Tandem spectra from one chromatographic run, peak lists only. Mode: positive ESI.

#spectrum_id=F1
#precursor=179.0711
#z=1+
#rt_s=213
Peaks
#1 57.0700:51
#2 58.9208:20
#3 155.0189:35
#4 156.0542:409
#5 158.9966:61
#6 165.0595:999
#7 173.0299:22
#8 174.0661:30
#9 177.0069:103

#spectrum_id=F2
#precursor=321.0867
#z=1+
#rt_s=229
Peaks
#1 237.0282:26
#2 284.0659:50
#3 293.0906:999
#4 294.0939:100
#5 311.1011:465
#6 312.1047:38
#7 316.1070:49

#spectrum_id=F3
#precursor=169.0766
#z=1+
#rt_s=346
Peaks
#1 61.0397:50
#2 66.0315:45
#3 71.0163:78
#4 75.9061:50
#5 80.0174:46
#6 84.9598:171
#7 89.9480:80
#8 110.0069:60
#9 125.8843:47
#10 128.8695:63
#11 132.0963:54
#12 134.0131:52
#13 169.0757:999

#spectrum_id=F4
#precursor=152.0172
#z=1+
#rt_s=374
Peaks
#1 51.0254:40
#2 55.8989:54
#3 55.9851:45
#4 57.9275:51
#5 60.9513:46
#6 65.9634:45
#7 71.0164:59
#8 89.0594:72
#9 89.9510:69
#10 97.0922:47
#11 99.0709:49
#12 110.0090:61
#13 111.1117:52
#14 112.1537:49
#15 113.8766:44
#16 118.0348:67
#17 128.0191:999
#18 129.0198:140
#19 136.1418:53
#20 146.0296:394
#21 152.0163:93

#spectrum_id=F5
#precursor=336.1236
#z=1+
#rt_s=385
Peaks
#1 203.1543:106
#2 313.1068:341
#3 331.1174:999
#4 336.1228:31

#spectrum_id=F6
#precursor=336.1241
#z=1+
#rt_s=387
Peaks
#1 203.1544:168
#2 284.0654:26
#3 313.1068:348
#4 331.1174:999
#5 336.1229:34

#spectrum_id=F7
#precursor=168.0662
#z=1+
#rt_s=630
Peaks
#1 84.9597:999
#2 102.9702:56
#3 125.9862:363
#4 143.9967:381
#5 145.0004:21
#6 162.0073:66
#7 168.0653:51

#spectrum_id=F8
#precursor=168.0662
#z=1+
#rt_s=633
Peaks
#1 84.9598:999
#2 102.9704:68
#3 125.9863:418
#4 143.9968:415
#5 162.0075:70
#6 168.0653:52

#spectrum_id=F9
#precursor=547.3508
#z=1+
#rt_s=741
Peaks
#1 141.0517:43
#2 157.9265:60
#3 170.7892:42
#4 235.1192:999
#5 257.2628:57
#6 284.0669:166
#7 329.6908:53
#8 358.0980:46
#9 373.4461:56
#10 389.8047:79
#11 418.6696:60
#12 448.7525:65
#13 477.4651:55
#14 511.3274:133

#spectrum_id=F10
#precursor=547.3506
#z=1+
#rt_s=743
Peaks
#1 142.9858:50
#2 160.0753:44
#3 186.9407:59
#4 190.1676:51
#5 205.0367:51
#6 215.9287:47
#7 230.1164:43
#8 235.1193:999
#9 236.1229:98
#10 284.0665:204
#11 285.0797:45
#12 296.7593:70
#13 302.0956:50
#14 329.6907:63
#15 355.7414:63
#16 360.9771:53
#17 373.4520:52
#18 384.7123:47
#19 389.7852:139
#20 418.6848:64
#21 472.6537:83
#22 503.2382:59
#23 511.3291:201
#24 521.4584:51

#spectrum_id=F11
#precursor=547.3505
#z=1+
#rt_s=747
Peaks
#1 156.9219:53
#2 161.8149:73
#3 188.0129:56
#4 203.8316:61
#5 235.1191:999
#6 236.1233:83
#7 257.2475:67
#8 265.1265:70
#9 284.0666:241
#10 302.1308:53
#11 371.6639:57
#12 387.4742:52
#13 389.7361:83
#14 389.8036:138
#15 399.4826:65
#16 418.6714:77
#17 448.7686:68
#18 455.5504:56
#19 461.4323:50
#20 497.1907:64
#21 511.3294:198

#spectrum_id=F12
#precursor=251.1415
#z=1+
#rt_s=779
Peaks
#1 55.9824:56
#2 70.9653:54
#3 89.0977:56
#4 89.9541:76
#5 104.0711:86
#6 112.0675:52
#7 147.0812:118
#8 147.1669:60
#9 148.0782:288
#10 165.9610:59
#11 182.0500:999
#12 190.7916:56
#13 194.0502:315
#14 197.0720:50
#15 203.1077:169
#16 204.1044:545
#17 224.0920:86
#18 237.1345:54

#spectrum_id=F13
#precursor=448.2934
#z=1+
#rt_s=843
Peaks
#1 136.0622:999
#2 143.8623:56
#3 175.0405:52
#4 199.8804:43
#5 201.8902:50
#6 203.2616:50
#7 207.7590:90
#8 218.8288:52
#9 221.1222:50
#10 253.8336:47
#11 277.2169:304
#12 284.0660:213
#13 295.2266:241
#14 318.6675:54
#15 327.9343:50
#16 329.7003:54
#17 339.1373:51
#18 373.4181:53
#19 389.7153:59
#20 389.7807:96

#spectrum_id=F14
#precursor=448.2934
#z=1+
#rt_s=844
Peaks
#1 136.0622:999
#2 137.0660:82
#3 200.0043:46
#4 207.8369:44
#5 220.7617:38
#6 275.1333:50
#7 277.2166:263
#8 284.0658:135
#9 295.2268:279
#10 329.6755:54
#11 369.6823:40
#12 389.7860:94
#13 414.1738:42

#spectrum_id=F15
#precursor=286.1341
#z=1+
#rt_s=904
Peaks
#1 65.0485:32
#2 71.0168:42
#3 82.9744:34
#4 89.9546:67
#5 105.0225:33
#6 108.0857:34
#7 111.1084:37
#8 114.9815:43
#9 137.8471:30
#10 144.9257:35
#11 207.7568:47
#12 208.0873:999
#13 209.0907:143
#14 213.0577:31
#15 265.7228:32
#16 269.8826:39
#17 279.9777:46
#18 284.0663:136

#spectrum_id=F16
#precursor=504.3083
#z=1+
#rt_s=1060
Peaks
#1 174.0662:102
#2 192.0766:999
#3 193.0800:59
#4 277.2159:100
#5 284.0649:48
#6 295.2262:169
#7 296.2304:25
#8 329.6583:22
#9 389.7649:32
#10 448.6979:25
#11 468.2844:54

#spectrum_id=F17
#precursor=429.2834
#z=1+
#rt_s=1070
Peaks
#1 155.1214:23
#2 166.8589:21
#3 208.9148:20
#4 257.3047:27
#5 270.8097:22
#6 284.0660:66
#7 287.7565:22
#8 288.3209:21
#9 329.6641:38
#10 373.4463:29
#11 387.2348:999
#12 388.2380:186
#13 389.2405:27
#14 389.7620:37
#15 407.2158:23
#16 418.6713:31

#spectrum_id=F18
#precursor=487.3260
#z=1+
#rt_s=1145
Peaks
#1 252.2707:25
#2 266.3237:20
#3 268.8000:22
#4 284.0665:66
#5 294.7824:24
#6 324.7408:24
#7 370.3695:25
#8 389.7847:55
#9 415.0437:26
#10 418.6638:29
#11 445.2780:999
#12 446.2812:218

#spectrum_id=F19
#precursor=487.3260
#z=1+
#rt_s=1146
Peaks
#1 284.0669:42
#2 367.9909:22
#3 389.7519:21
#4 389.7926:25
#5 445.2780:999
#6 446.2814:208
#7 447.2847:39
#8 448.7188:24

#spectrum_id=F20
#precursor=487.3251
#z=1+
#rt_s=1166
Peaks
#1 284.0654:46
#2 367.9911:30
#3 389.8021:21
#4 445.2766:999
#5 446.2798:231
#6 447.2816:39
#7 448.7223:22

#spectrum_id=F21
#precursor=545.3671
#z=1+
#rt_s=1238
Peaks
#1 284.0661:53
#2 389.7769:27
#3 503.3190:999
#4 504.3221:260

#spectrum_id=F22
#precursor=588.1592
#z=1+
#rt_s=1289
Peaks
#1 157.8269:45
#2 184.1804:38
#3 204.0547:40
#4 210.9128:34
#5 215.1890:40
#6 226.9391:39
#7 284.0660:127
#8 308.8916:35
#9 329.3029:37
#10 329.6848:75
#11 340.6577:45
#12 343.2696:34
#13 373.4356:58
#14 389.7959:76
#15 389.8177:65
#16 418.6608:60
#17 428.7661:36
#18 467.0845:999
#19 513.9106:49
#20 537.7533:40
#21 554.8188:37
#22 586.2936:60

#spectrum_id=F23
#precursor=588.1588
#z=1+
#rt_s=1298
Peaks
#1 151.1728:35
#2 166.1613:37
#3 189.2271:42
#4 195.8594:37
#5 207.7551:61
#6 210.0768:40
#7 228.7360:36
#8 257.2999:51
#9 263.8669:44
#10 268.1419:37
#11 274.3288:35
#12 281.8151:36
#13 284.0656:159
#14 289.2162:45
#15 325.0864:38
#16 347.3218:39
#17 373.9282:39
#18 389.7961:112
#19 395.9462:39
#20 435.9832:44
#21 448.7187:76
#22 467.0844:999
#23 472.6597:45
#24 475.6629:36
#25 523.2037:41
#26 545.3738:43
#27 581.9357:40
#28 583.9592:37

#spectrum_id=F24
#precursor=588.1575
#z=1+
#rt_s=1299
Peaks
#1 178.9462:51
#2 216.1261:37
#3 236.8020:59
#4 258.3163:40
#5 284.0662:148
#6 329.6641:77
#7 335.1940:60
#8 373.2139:40
#9 389.7259:77
#10 389.7531:64
#11 389.7784:64
#12 463.5677:48
#13 467.0844:999
#14 468.0867:104
#15 469.4238:40
#16 472.6599:52
#17 517.7043:49

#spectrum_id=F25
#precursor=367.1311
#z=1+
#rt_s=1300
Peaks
#1 105.9657:49
#2 174.9567:60
#3 179.0184:51
#4 179.8405:51
#5 186.8259:46
#6 187.8729:54
#7 207.7546:92
#8 207.7734:46
#9 245.0872:57
#10 247.0737:999
#11 248.0774:99
#12 257.3046:71
#13 258.1467:53
#14 273.7335:53
#15 279.7569:50
#16 284.0665:210
#17 318.2640:54
#18 329.6613:81
#19 349.8007:59

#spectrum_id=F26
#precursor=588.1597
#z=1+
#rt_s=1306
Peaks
#1 207.7715:61
#2 207.8460:38
#3 273.2105:49
#4 283.9484:47
#5 284.0666:175
#6 294.0259:46
#7 313.8260:39
#8 321.1823:45
#9 322.2804:42
#10 329.6678:62
#11 332.8573:43
#12 361.8500:39
#13 389.7761:107
#14 414.9853:44
#15 418.7005:70
#16 419.8012:44
#17 448.7127:82
#18 467.0844:999
#19 472.6783:60
#20 483.4887:38
#21 489.2067:51
#22 495.9244:50
#23 544.8682:41

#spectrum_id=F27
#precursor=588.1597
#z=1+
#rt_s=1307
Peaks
#1 164.0180:43
#2 209.0105:35
#3 210.9437:45
#4 211.2543:36
#5 220.2570:44
#6 257.1440:41
#7 257.3201:58
#8 257.7597:39
#9 284.0663:160
#10 296.7773:41
#11 329.6586:67
#12 389.7389:34
#13 389.7849:68
#14 389.8061:65
#15 422.2793:38
#16 467.0842:999
#17 468.0869:109
#18 472.6635:49
#19 485.2031:42
#20 522.7032:39
#21 537.7803:45
#22 537.8610:46
#23 566.9117:36

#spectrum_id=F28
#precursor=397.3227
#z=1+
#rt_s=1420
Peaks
#1 109.9228:24
#2 119.9312:29
#3 121.1090:27
#4 125.1173:23
#5 126.9178:23
#6 134.0575:27
#7 146.1546:20
#8 182.0966:21
#9 190.0100:22
#10 228.2291:21
#11 252.2693:999
#12 253.2727:105
#13 257.1134:25
#14 257.2331:23
#15 257.2793:24
#16 263.9016:22
#17 284.0660:71
#18 300.0902:25
#19 318.1165:23
#20 329.6988:28
#21 357.3181:26
#22 373.4398:31
#23 380.4466:26
#24 381.9772:23
#25 389.7654:62

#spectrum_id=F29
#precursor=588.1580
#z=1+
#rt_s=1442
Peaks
#1 173.7909:39
#2 200.8499:42
#3 220.7519:42
#4 284.0672:137
#5 289.8961:37
#6 296.6973:51
#7 321.6649:47
#8 335.3694:39
#9 362.3241:46
#10 382.7305:44
#11 388.9307:43
#12 389.7773:87
#13 406.8290:48
#14 418.6669:45
#15 448.6908:58
#16 459.4865:46
#17 467.0847:999
#18 503.7565:46
#19 537.7596:47
#20 556.2204:43

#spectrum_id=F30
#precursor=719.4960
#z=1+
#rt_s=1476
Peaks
#1 207.7548:67
#2 249.9738:57
#3 251.8428:40
#4 271.0841:48
#5 282.8446:47
#6 284.0669:142
#7 329.6537:58
#8 381.7900:41
#9 389.7885:77
#10 445.4409:37
#11 518.7065:35
#12 605.1463:39
#13 617.4578:44
#14 646.1176:83
#15 677.4453:999
#16 678.4484:297
#17 702.6281:36

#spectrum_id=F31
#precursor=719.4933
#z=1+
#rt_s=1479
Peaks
#1 257.2882:26
#2 257.3110:33
#3 274.3433:26
#4 284.0662:72
#5 318.7764:22
#6 329.6519:28
#7 368.6614:24
#8 389.7838:51
#9 448.1320:24
#10 448.6907:37
#11 478.6587:21
#12 483.4163:22
#13 579.2456:22
#14 590.6539:21
#15 605.5167:21
#16 630.5159:20
#17 646.1183:49
#18 677.4454:999
#19 678.4491:330
#20 707.5085:22
#21 715.8936:39

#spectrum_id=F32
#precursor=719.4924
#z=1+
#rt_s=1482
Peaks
#1 257.3194:21
#2 284.0671:56
#3 389.7547:39
#4 448.7020:21
#5 646.1232:39
#6 677.4451:999
#7 678.4493:362

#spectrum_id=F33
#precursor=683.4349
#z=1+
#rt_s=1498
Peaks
#1 189.9930:46
#2 209.2527:49
#3 227.0428:52
#4 231.1652:50
#5 235.2712:48
#6 236.8689:46
#7 238.0086:52
#8 256.1651:53
#9 284.0663:198
#10 287.1487:63
#11 331.1732:85
#12 389.8096:120
#13 418.6623:61
#14 419.2243:112
#15 433.2405:45
#16 435.2230:104
#17 448.7767:68
#18 463.2584:56
#19 476.0428:54
#20 521.5269:50
#21 557.2951:161
#22 558.2986:92
#23 597.3262:999
#24 598.3299:292
#25 610.6434:50
#26 616.3335:59
#27 641.0870:61
#28 646.2350:138

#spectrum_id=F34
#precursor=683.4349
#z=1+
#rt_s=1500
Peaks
#1 207.7595:73
#2 257.1192:47
#3 257.3059:62
#4 284.0667:164
#5 285.1628:47
#6 287.1502:62
#7 329.7008:56
#8 331.1734:86
#9 386.0630:58
#10 387.9627:51
#11 389.7609:67
#12 389.7857:114
#13 405.2157:50
#14 418.6510:62
#15 419.2248:132
#16 420.2747:49
#17 435.2227:64
#18 448.7608:59
#19 449.0439:47
#20 476.0194:52
#21 499.4664:52
#22 557.2941:159
#23 563.1596:57
#24 597.3253:999
#25 598.3300:245
#26 610.1002:47
#27 611.3409:88
#28 646.2130:132

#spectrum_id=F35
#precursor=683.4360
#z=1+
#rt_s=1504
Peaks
#1 188.8034:64
#2 195.0072:61
#3 196.9935:61
#4 207.7648:113
#5 243.1221:94
#6 250.9205:59
#7 257.2579:70
#8 271.1513:110
#9 274.9064:66
#10 284.0678:199
#11 287.1460:64
#12 329.6992:84
#13 331.1726:87
#14 389.7755:64
#15 389.7971:109
#16 389.8221:105
#17 398.9238:63
#18 419.2253:210
#19 481.3980:64
#20 515.4272:59
#21 523.4591:64
#22 557.2937:165
#23 597.3256:999
#24 598.3300:324
#25 619.5595:66
#26 646.2108:113
#27 668.4347:60
#28 669.5153:71

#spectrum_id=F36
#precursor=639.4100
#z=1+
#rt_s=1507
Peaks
#1 169.0125:42
#2 201.0645:53
#3 277.7853:60
#4 284.0670:196
#5 287.1466:109
#6 307.2957:55
#7 325.7628:52
#8 329.6968:60
#9 330.3281:59
#10 373.4180:74
#11 375.2001:167
#12 389.7796:112
#13 404.2614:48
#14 448.7522:93
#15 454.4081:58
#16 502.0760:54
#17 513.2684:245
#18 514.2733:79
#19 553.2993:999
#20 554.3020:234
#21 567.3161:52
#22 580.9207:59
#23 617.2863:90

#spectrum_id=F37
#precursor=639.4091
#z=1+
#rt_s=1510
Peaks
#1 166.9427:58
#2 189.0156:56
#3 221.7846:58
#4 255.2353:66
#5 263.1323:55
#6 264.2685:63
#7 284.0663:225
#8 287.1472:128
#9 329.6984:113
#10 362.1359:74
#11 375.2002:224
#12 389.7226:101
#13 389.7388:117
#14 389.7659:81
#15 422.1742:64
#16 430.4262:57
#17 431.1898:64
#18 436.3977:60
#19 446.1720:63
#20 448.7522:74
#21 472.5680:100
#22 513.2687:172
#23 537.6760:58
#24 553.2996:999
#25 554.3033:276
#26 579.3169:57
#27 613.1270:61
#28 624.7496:61

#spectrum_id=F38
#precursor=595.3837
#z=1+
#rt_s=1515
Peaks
#1 154.8751:64
#2 165.8382:50
#3 203.0022:65
#4 206.0220:57
#5 207.7596:90
#6 249.9838:98
#7 279.1085:69
#8 284.0660:228
#9 329.6629:72
#10 331.1745:204
#11 359.6515:64
#12 373.4319:95
#13 377.0349:63
#14 389.7454:134
#15 440.4676:60
#16 448.7058:80
#17 469.2421:347
#18 485.0984:63
#19 509.2733:999
#20 510.2766:234
#21 521.9689:62
#22 523.2876:72
#23 534.7519:70

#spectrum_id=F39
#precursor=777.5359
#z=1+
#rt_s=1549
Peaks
#1 254.9095:34
#2 257.1933:39
#3 257.2459:32
#4 257.3148:30
#5 284.0673:144
#6 314.3173:31
#7 335.1699:37
#8 373.4400:42
#9 383.3058:37
#10 389.7562:72
#11 389.8253:48
#12 418.6701:42
#13 448.6544:55
#14 454.2766:31
#15 461.4678:32
#16 462.3115:31
#17 547.6444:32
#18 646.0615:77
#19 735.4875:999
#20 736.4913:353

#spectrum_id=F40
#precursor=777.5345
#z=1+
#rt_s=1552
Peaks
#1 204.1803:20
#2 272.8592:21
#3 284.0672:88
#4 352.8675:24
#5 389.3953:21
#6 389.7445:49
#7 389.7644:58
#8 389.8034:25
#9 418.6607:28
#10 448.6762:31
#11 479.2021:25
#12 589.9345:20
#13 621.4142:27
#14 646.0894:57
#15 647.0126:27
#16 735.4870:999
#17 736.4906:419
#18 737.4887:43

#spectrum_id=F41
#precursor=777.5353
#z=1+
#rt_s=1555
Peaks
#1 284.0668:50
#2 389.7745:33
#3 418.6906:24
#4 646.1278:34
#5 735.4875:999
#6 736.4904:402
#7 737.4937:52

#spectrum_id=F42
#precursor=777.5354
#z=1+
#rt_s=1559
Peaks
#1 284.0668:33
#2 389.7578:20
#3 646.1561:26
#4 735.4871:999
#5 736.4907:416
#6 737.4926:111

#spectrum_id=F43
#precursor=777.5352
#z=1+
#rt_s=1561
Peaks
#1 284.0673:39
#2 389.7659:21
#3 646.1458:25
#4 735.4875:999
#5 736.4913:380
#6 737.4938:104

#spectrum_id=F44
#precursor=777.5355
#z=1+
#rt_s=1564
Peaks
#1 284.0662:47
#2 389.7883:27
#3 646.1553:33
#4 735.4871:999
#5 736.4905:389
#6 737.4920:107

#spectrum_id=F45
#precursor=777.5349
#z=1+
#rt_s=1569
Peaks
#1 207.7601:22
#2 284.0674:65
#3 373.4373:21
#4 389.7575:28
#5 389.7799:46
#6 448.7500:24
#7 477.1497:20
#8 537.7514:22
#9 646.1298:32
#10 735.4871:999
#11 736.4907:412
#12 737.4943:102

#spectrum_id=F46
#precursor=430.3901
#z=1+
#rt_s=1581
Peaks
#1 139.8229:20
#2 207.7551:42
#3 238.9359:22
#4 257.2952:22
#5 257.3141:31
#6 257.3180:32
#7 282.7256:25
#8 284.0667:79
#9 285.7125:21
#10 311.2953:999
#11 312.2989:187
#12 313.1101:21
#13 329.6664:26
#14 329.6806:21
#15 389.7482:27
#16 389.7830:38
#17 392.6535:21
#18 397.2939:20
#19 407.9494:21
#20 418.6562:26

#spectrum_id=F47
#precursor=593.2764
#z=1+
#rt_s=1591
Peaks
#1 160.1738:42
#2 188.8454:43
#3 207.7595:61
#4 232.8356:47
#5 250.0015:45
#6 257.3000:39
#7 271.3141:47
#8 284.0662:153
#9 329.6592:73
#10 335.1707:58
#11 366.3490:54
#12 374.7874:42
#13 389.7196:65
#14 389.7681:96
#15 393.9537:52
#16 414.7808:42
#17 416.4433:46
#18 444.8915:46
#19 448.7025:68
#20 488.8271:36
#21 520.2503:54
#22 533.2555:999
#23 534.2594:207
#24 537.7808:47
#25 553.0138:45
#26 553.1714:45

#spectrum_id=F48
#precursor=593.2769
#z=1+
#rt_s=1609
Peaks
#1 151.9657:37
#2 207.7573:52
#3 249.9831:60
#4 256.9944:49
#5 257.2411:51
#6 257.3050:45
#7 284.0669:164
#8 316.8594:46
#9 329.7127:64
#10 345.9098:40
#11 389.7378:82
#12 389.7627:59
#13 389.7772:48
#14 389.7963:43
#15 395.4203:40
#16 418.6546:65
#17 426.3111:38
#18 426.3254:37
#19 448.7794:64
#20 494.1095:39
#21 522.7177:45
#22 533.2560:999
#23 534.2595:268
#24 539.4120:43
#25 541.5103:38
#26 547.9078:50
#27 586.2419:39
#28 587.8755:38

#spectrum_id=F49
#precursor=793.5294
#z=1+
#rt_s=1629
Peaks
#1 207.7546:94
#2 208.7566:69
#3 237.1684:64
#4 256.8196:71
#5 257.2118:96
#6 257.2918:104
#7 281.0157:58
#8 283.9675:84
#9 284.0671:227
#10 287.3599:60
#11 329.7137:78
#12 329.9305:76
#13 381.2267:67
#14 389.7353:107
#15 389.7562:122
#16 424.9953:61
#17 448.7699:87
#18 512.2764:75
#19 530.5436:64
#20 537.6915:99
#21 613.3116:70
#22 646.2350:233
#23 735.4878:210
#24 736.4910:101
#25 793.5305:999

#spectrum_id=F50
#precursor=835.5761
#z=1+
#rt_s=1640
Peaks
#1 253.7789:31
#2 257.0868:30
#3 257.1345:23
#4 284.0671:124
#5 324.2162:26
#6 329.6836:41
#7 332.8112:28
#8 336.9219:27
#9 389.7847:73
#10 405.9918:36
#11 418.6518:42
#12 448.7354:37
#13 450.2602:28
#14 537.7320:30
#15 553.8604:29
#16 573.4666:34
#17 578.7654:28
#18 600.1563:29
#19 646.1742:74
#20 651.7400:29
#21 655.4246:32
#22 679.8572:39
#23 793.5293:999
#24 794.5334:431
#25 795.5281:42
#26 809.6219:68

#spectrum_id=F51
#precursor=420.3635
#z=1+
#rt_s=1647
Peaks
#1 122.8675:37
#2 133.0653:127
#3 140.9373:31
#4 153.8194:37
#5 170.0971:999
#6 171.1007:88
#7 207.7564:63
#8 210.8208:31
#9 222.8334:33
#10 257.2821:32
#11 277.1595:411
#12 284.0677:150
#13 295.3301:36
#14 314.1429:34
#15 329.6533:47
#16 329.6682:33
#17 331.9274:34
#18 335.1669:33
#19 347.7986:40
#20 350.7774:31
#21 369.7572:37
#22 373.4350:41
#23 389.7682:98
#24 391.0550:40
#25 396.9895:38
#26 406.2896:41
#27 407.8342:34
#28 420.3623:120

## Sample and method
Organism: Rhodococcus
Study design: Actinobacteria isolated from ancient polar environments were cultured and their extracts profiled by LC-MS to assess specialized metabolite potential. Each isolate has two runs, and the study compares metabolite profiles across isolates and taxa.
This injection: strain: KRD196
Project: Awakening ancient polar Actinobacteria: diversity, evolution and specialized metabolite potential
